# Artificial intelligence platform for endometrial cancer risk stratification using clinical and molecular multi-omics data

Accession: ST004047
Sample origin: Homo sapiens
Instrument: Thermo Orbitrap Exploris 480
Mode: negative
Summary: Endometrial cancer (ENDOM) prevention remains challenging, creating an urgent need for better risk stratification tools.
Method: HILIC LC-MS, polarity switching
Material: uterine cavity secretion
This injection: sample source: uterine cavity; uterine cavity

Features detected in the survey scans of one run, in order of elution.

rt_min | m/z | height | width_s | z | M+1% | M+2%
1.57 | 223.000 | 4.1e5 | 38 | - | - | -
1.57 | 145.041 | 4.1e5 | 18 | - | - | -
1.57 | 161.036 | 3.8e5 | 17 | - | - | -
1.58 | 535.401 | 1.3e6 | 20 | - | - | -
1.58 | 912.596 | 1.2e6 | 13 | - | - | -
1.58 | 172.052 | 1.1e6 | 51 | - | - | -
1.58 | 211.000 | 9.0e5 | 65 | - | - | -
1.58 | 138.020 | 4.5e5 | 73 | - | - | -
1.58 | 172.000 | 4.1e5 | 7 | - | - | -
1.58 | 116.051 | 3.7e5 | 5 | - | - | -
1.59 | 794.569 | 2.3e6 | 14 | 1 | 46 | 16
1.59 | 793.558 | 1.2e6 | 14 | - | - | -
1.59 | 284.223 | 6.7e5 | 33 | - | - | -
1.59 | 146.061 | 4.0e5 | 24 | - | - | -
1.59 | 116.921 | 3.1e5 | 33 | - | - | -
1.60 | 173.009 | 1.1e6 | 24 | - | - | -
1.60 | 159.103 | 8.8e5 | 16 | - | - | -
1.60 | 98.025 | 8.6e5 | 66 | - | - | -
1.60 | 173.118 | 5.0e5 | 9 | - | - | -
1.60 | 135.945 | 4.4e5 | 42 | - | - | -
1.60 | 930.622 | 4.1e5 | 14 | - | - | -
1.60 | 85.066 | 3.4e5 | 17 | - | - | -
1.61 | 206.024 | 1.4e6 | 25 | - | - | -
1.61 | 911.584 | 8.6e5 | 12 | - | - | -
1.61 | 92.025 | 8.0e5 | 83 | - | - | -
1.61 | 245.060 | 4.0e5 | 18 | - | - | -
1.61 | 421.227 | 3.8e5 | 29 | - | - | -
1.61 | 590.451 | 3.6e5 | 23 | - | - | -
1.62 | 124.007 | 1.6e6 | 26 | - | - | -
1.62 | 169.098 | 7.4e5 | 30 | - | - | -
1.62 | 316.045 | 4.1e5 | 19 | - | - | -
1.62 | 745.482 | 4.0e5 | 11 | - | - | -
1.62 | 116.035 | 3.2e5 | 32 | - | - | -
1.62 | 520.247 | 3.1e5 | 6 | - | - | -
1.62 | 326.198 | 2.7e5 | 3 | - | - | -
1.63 | 125.929 | 2.6e6 | 97 | - | - | -
1.63 | 166.018 | 2.5e6 | 24 | - | - | -
1.63 | 792.554 | 2.4e6 | 19 | - | - | -
1.63 | 908.564 | 1.5e6 | 13 | 1 | 60 | -
1.63 | 928.606 | 4.3e5 | 15 | - | - | -
